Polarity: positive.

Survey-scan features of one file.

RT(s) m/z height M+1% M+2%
33 287.979 4.5e3 - -
33 405.200 3.4e3 - -
33 605.013 3.2e3 - -
33 128.986 1.7e4 - -
33 309.049 1.5e4 - -
33 203.044 1.3e4 - -
33 236.070 1.2e4 - -
33 154.035 6.8e3 - -
33 185.028 3.7e3 - -
33 677.198 3.6e3 49 -
33 293.071 3.4e3 - -
34 110.976 2.2e4 - -
34 188.023 2.0e4 - -
34 136.024 1.8e4 - -
34 119.019 1.6e4 - -
34 290.135 9.3e3 - -
34 297.013 8.3e3 - -
34 277.032 7.5e3 - -
34 252.988 7.1e3 - -
34 173.012 6.7e3 - -
34 316.989 6.0e3 - -
34 260.043 4.9e3 - -
34 393.001 4.6e3 - -
34 244.968 4.6e3 - -
34 180.543 3.9e3 - -
34 315.025 3.7e3 - -
34 146.996 3.7e3 - -
34 252.051 3.6e3 - -
34 405.012 3.2e3 - -
34 346.996 1.3e4 - -
34 206.033 4.4e3 - -
34 191.980 3.7e3 - -
34 134.118 2.1e4 - -
34 441.108 7.5e3 - -
34 271.687 6.0e3 - -
34 158.504 4.5e3 - -
34 145.048 4.2e3 - -
34 241.153 3.8e3 - -
34 183.006 3.6e3 - -
34 167.511 3.3e3 - -
34 302.969 6.5e3 - -
34 96.044 5.7e3 - -
34 337.055 3.9e3 - -
35 135.028 6.8e3 - -
35 87.026 3.9e3 - -
35 324.044 1.4e4 - -
35 346.038 2.2e4 - -
35 179.048 1.8e4 - -
35 482.074 9.7e3 - -
35 444.010 6.0e3 - -
36 272.967 2.1e4 - -
36 482.079 1.1e4 - -
36 156.020 9.0e3 - -
36 120.019 8.8e3 - -
36 330.071 8.3e3 - -
36 328.535 8.2e3 44 -
36 173.522 5.7e3 - -
36 401.059 4.8e3 - -
36 300.009 4.0e3 - -
36 193.003 2.1e4 - -
36 205.021 2.1e4 - -
36 357.036 2.0e4 19 -
36 409.001 1.6e4 11 -
36 374.025 1.4e4 14 -
36 311.030 1.2e4 12 -
36 295.063 1.1e4 - -
36 160.029 8.7e3 - -
36 117.517 8.4e3 - -
36 236.970 8.2e3 - -
36 108.514 7.0e3 - -
36 247.138 5.5e3 - -
36 94.040 4.7e3 - -
36 216.020 4.3e3 - -
36 288.029 4.0e3 - -
36 341.057 3.6e3 - -
36 237.989 1.6e4 - -
36 374.029 1.2e4 - -
36 117.520 1.0e4 - -
36 499.027 7.5e3 16 -
36 239.006 6.5e3 - -
36 292.000 3.5e3 - -
36 87.999 3.5e3 - -
37 258.946 5.0e3 - -
37 362.993 4.0e3 - -
38 390.983 3.3e3 - -
38 404.015 9.0e3 - -
38 347.023 8.7e3 - -
38 213.017 5.4e3 - -
38 258.943 5.4e3 - -
38 422.026 4.5e3 - -
39 229.155 1.2e4 - -
39 110.008 1.9e4 - -
39 203.034 3.3e3 - -
40 254.112 4.1e3 - -
40 247.041 4.1e3 - -
40 282.119 1.4e4 14 -
40 405.208 2.2e4 15 -
40 150.076 5.0e3 - -
41 208.063 4.5e3 - -
41 250.093 1.1e4 - -
41 232.013 8.4e3 - -
41 288.962 7.2e3 - -
41 125.516 5.7e3 - -
41 247.044 4.8e3 - -
41 172.013 3.7e3 23 -
41 320.031 3.7e3 - -
41 237.995 3.5e3 - -
41 209.023 3.4e3 - -
41 84.044 3.2e3 - -
41 269.529 1.2e4 - -
41 255.003 7.0e3 - -
41 273.038 5.3e3 - -
41 370.051 5.2e3 - -
41 258.035 4.3e3 - -
41 343.023 4.2e3 - -
41 167.996 4.0e3 - -
41 296.033 3.6e3 - -
42 241.153 1.6e4 12 -
42 223.032 1.1e4 - -
42 278.020 5.3e3 - -
42 241.156 1.6e4 - -
42 202.517 8.1e3 - -
42 211.522 4.2e3 - -
42 247.041 4.0e3 - -
43 484.116 3.2e3 - -
44 227.066 7.9e3 - -
44 281.086 5.1e3 - -
44 112.978 3.6e3 - -
44 345.028 3.3e3 35 -
46 112.006 3.9e3 - -
46 218.151 5.8e3 16 -
47 236.070 1.6e4 - -
47 79.018 5.2e3 - -
47 187.055 3.6e3 - -
47 139.987 4.7e3 - -
47 257.975 3.5e3 - -
47 182.986 3.6e3 - -
48 118.123 5.5e3 - -
48 255.945 4.9e3 - -
48 218.980 5.0e3 - -
48 220.023 3.4e3 - -
49 139.986 4.1e3 - -
49 210.017 3.6e3 - -
49 181.025 7.0e3 - -
49 196.986 4.4e3 - -
49 291.987 5.9e3 13 -
49 346.019 5.6e3 - -
49 262.060 5.3e3 - -
50 135.030 5.4e3 - -
50 386.045 5.0e3 18 -
50 380.996 4.8e3 16 -
50 424.101 4.0e3 - -
50 309.999 3.9e3 - -
50 231.029 3.6e3 44 -
50 171.534 1.4e4 15 -
50 203.007 1.0e4 - -
50 162.530 9.8e3 17 -
50 402.012 6.7e3 13 -
50 210.020 3.9e3 - -
50 250.961 3.3e3 - -
50 113.034 1.8e4 - -
50 364.064 1.7e4 - -
50 347.038 5.4e3 - -
50 264.051 4.4e3 - -
50 323.547 3.3e3 42 -
51 313.051 7.8e3 23 23
51 268.060 7.7e3 - -
51 192.008 5.1e3 - -
51 213.123 5.8e3 - -
51 464.098 8.2e3 19 -
51 109.065 3.4e3 - -
52 365.105 4.5e3 - -
52 204.062 1.4e4 11 -
52 118.065 1.2e4 - -
52 121.064 1.1e4 - -
52 401.100 1.1e4 - -
52 317.998 1.0e4 14 -
52 103.054 4.2e3 - -
52 117.057 3.9e3 - -
52 283.024 1.1e4 - -
52 250.057 4.6e3 - -
52 230.187 3.7e3 - -
53 220.026 5.7e3 - -
53 349.986 4.1e3 - -
54 170.012 3.7e3 - -
55 322.076 6.2e3 - -
55 233.043 3.6e3 - -
55 236.995 3.5e3 - -
55 189.007 7.8e3 - -
55 344.057 5.9e3 - -
55 360.022 5.2e3 - -
55 234.065 3.9e3 - -
55 189.521 3.9e3 - -
55 347.149 3.6e3 - -
55 180.516 3.6e3 - -
55 200.076 3.4e3 - -
57 279.092 7.5e3 - -
57 257.975 3.7e3 - -
57 118.122 4.0e3 - -
58 236.070 1.7e4 - -
58 233.115 1.4e4 - -
58 255.942 4.9e3 - -
58 187.109 3.9e3 - -
58 218.977 3.7e3 - -
58 215.092 7.2e3 - -
58 409.199 5.9e3 32 -
60 432.239 2.1e4 19 -
60 275.090 6.3e3 - -
60 421.093 4.1e3 - -
60 317.115 3.5e3 - -
60 403.103 3.3e3 - -
60 301.143 2.2e4 - -
60 347.149 2.0e4 20 4
60 319.154 1.5e4 - -
60 399.110 1.2e4 14 -
60 470.184 1.1e4 19 -
60 234.065 1.0e4 - -
60 200.076 8.3e3 - -
60 364.138 7.4e3 - -
60 360.181 4.9e3 16 -
60 454.217 4.6e3 - -
60 232.029 4.5e3 - -
60 331.172 3.8e3 - -
60 488.194 3.7e3 21 -
61 300.006 7.1e3 - -
61 268.020 5.2e3 - -
61 462.195 3.4e3 - -
61 141.001 2.0e4 - -
61 198.940 1.7e4 - -
61 77.039 1.5e4 - -
61 276.067 1.5e4 - -
61 88.022 1.1e4 - -
61 231.910 8.9e3 - -
61 151.035 8.3e3 - -
61 259.991 8.2e3 - -
61 280.096 7.8e3 - -
61 91.054 7.6e3 - -
61 432.554 5.3e3 - -
62 170.066 8.7e3 20 -
62 193.068 3.8e3 - -
62 385.128 2.3e4 20 -
62 635.135 1.2e4 30 23
63 327.056 1.8e4 - -
63 217.707 7.2e3 - -
63 319.067 6.1e3 29 -
63 267.059 3.7e3 - -
63 689.050 3.5e3 36 19
63 242.562 3.3e3 - -
63 218.974 3.2e3 - -
63 275.569 9.6e3 - -
63 230.358 3.8e3 - -
63 328.054 3.4e3 - -
63 130.050 1.4e4 - -
63 355.074 1.4e4 18 -
63 337.042 1.3e4 40 -
63 298.570 1.2e4 29 -
63 538.125 8.0e3 25 13
63 334.044 6.5e3 35 -
63 353.016 6.3e3 29 -
63 338.041 5.0e3 31 -
63 269.566 4.9e3 - -
63 412.989 4.6e3 37 -
63 394.012 4.2e3 37 -
63 318.069 1.5e4 40 -
63 327.558 4.7e3 - -
63 202.372 3.4e3 30 -
64 394.016 4.1e3 38 -
64 136.075 4.8e3 - -
64 357.078 3.3e3 - -
64 147.039 3.3e3 - -
64 264.144 3.3e3 26 -
65 165.047 6.9e3 - -
65 241.156 6.7e3 - -
66 236.999 3.5e3 - -
66 189.007 6.4e3 - -
67 375.222 5.0e3 21 -
68 271.154 7.9e3 - -
68 241.979 3.8e3 - -
69 128.951 1.6e4 - -
69 272.933 3.7e3 - -
69 236.999 3.7e3 - -
69 265.086 6.3e3 - -
69 130.016 3.4e3 - -
70 311.124 6.6e3 17 -
70 218.977 4.7e3 - -
71 276.147 5.3e3 13 -
71 276.143 4.9e3 - -
71 176.554 4.0e3 - -
71 236.995 3.6e3 - -
71 485.197 9.7e3 20 -
71 130.016 3.4e3 - -
72 257.979 5.8e3 - -
73 129.979 3.6e3 - -
73 255.942 7.9e3 - -
73 241.153 4.7e3 - -
73 145.001 3.5e3 - -
73 239.966 3.5e3 - -
74 158.961 6.9e3 - -
74 137.970 3.4e3 - -
75 112.006 4.2e3 - -
75 290.086 3.6e3 - -
76 268.103 1.2e4 14 -
76 136.062 8.5e3 - -
76 257.069 5.3e3 25 -
76 159.968 1.0e4 - -
76 139.987 4.7e3 - -
77 221.093 3.3e3 - -
78 348.069 1.1e4 13 -
78 236.999 3.9e3 - -
78 279.092 5.5e3 - -
79 218.145 1.6e4 - -
79 231.907 4.8e3 - -
79 162.008 4.0e3 - -
79 101.950 3.2e3 - -
79 239.966 4.1e3 - -
79 241.979 3.3e3 - -
80 130.967 1.3e4 - -
80 185.115 5.3e3 - -
80 279.096 6.0e3 - -
80 257.979 6.4e3 - -
80 257.975 6.0e3 - -
81 316.686 5.3e3 33 -
81 255.945 9.0e3 - -
81 218.977 4.7e3 - -
82 220.023 5.4e3 - -
82 272.933 4.6e3 - -
82 218.151 1.1e4 - -
82 156.041 6.2e3 - -
83 182.985 4.1e3 - -
84 257.975 6.0e3 - -
84 307.907 3.4e3 - -
85 186.051 4.7e3 - -
85 236.999 3.7e3 - -
85 279.096 5.2e3 - -
87 241.156 3.8e3 - -
88 368.048 4.4e3 - -
89 308.046 1.0e4 - -
89 153.059 8.5e3 - -
89 322.054 8.2e3 - -
89 135.030 7.7e3 - -
89 154.022 6.5e3 - -
89 337.064 4.0e3 30 -
89 272.933 4.0e3 - -
89 159.028 1.6e4 - -
89 237.989 6.1e3 - -
89 638.111 4.9e3 26 -
89 621.118 4.4e3 - -
89 559.392 1.7e4 - -
89 371.051 1.5e4 18 -
89 229.155 8.4e3 - -
89 412.076 7.3e3 - -
89 429.067 7.1e3 15 -
89 370.029 6.0e3 - -
89 482.997 5.3e3 22 -
89 205.021 5.0e3 - -
89 337.060 4.2e3 - -
90 193.003 8.0e3 - -
90 269.086 7.8e3 15 -
90 388.042 5.6e3 - -
90 222.040 4.4e3 - -
90 119.035 1.2e4 - -
90 309.043 7.1e3 - -
90 357.075 3.3e3 - -
90 239.969 3.2e3 - -
91 285.104 1.4e4 - -
91 198.940 1.4e4 - -
91 188.920 1.3e4 - -
91 318.879 1.2e4 - -
91 88.022 1.2e4 - -
91 163.027 1.1e4 - -
91 77.038 1.1e4 - -
91 350.834 9.2e3 - -
91 220.876 8.8e3 - -
91 100.112 8.6e3 - -
91 368.845 6.2e3 - -
91 216.951 3.9e3 - -
91 101.950 3.6e3 - -
91 317.053 3.5e3 - -
92 325.915 3.8e3 - -
93 257.975 6.1e3 24 -
93 257.979 6.2e3 - -
93 231.907 4.8e3 - -
95 185.560 3.8e3 - -
96 272.933 4.5e3 - -
96 255.010 3.2e3 - -
96 111.010 4.1e3 - -
97 239.966 3.4e3 - -
97 129.980 3.6e3 - -
98 279.096 5.6e3 - -
99 257.975 6.6e3 - -
99 218.977 4.2e3 - -
100 231.910 4.6e3 - -
101 235.049 3.2e3 - -
102 257.979 6.8e3 - -
102 274.965 3.4e3 - -
102 353.143 3.5e3 18 -
102 306.061 3.7e3 - -
103 220.023 7.4e3 - -
103 272.936 4.3e3 - -
103 290.945 9.0e3 - -
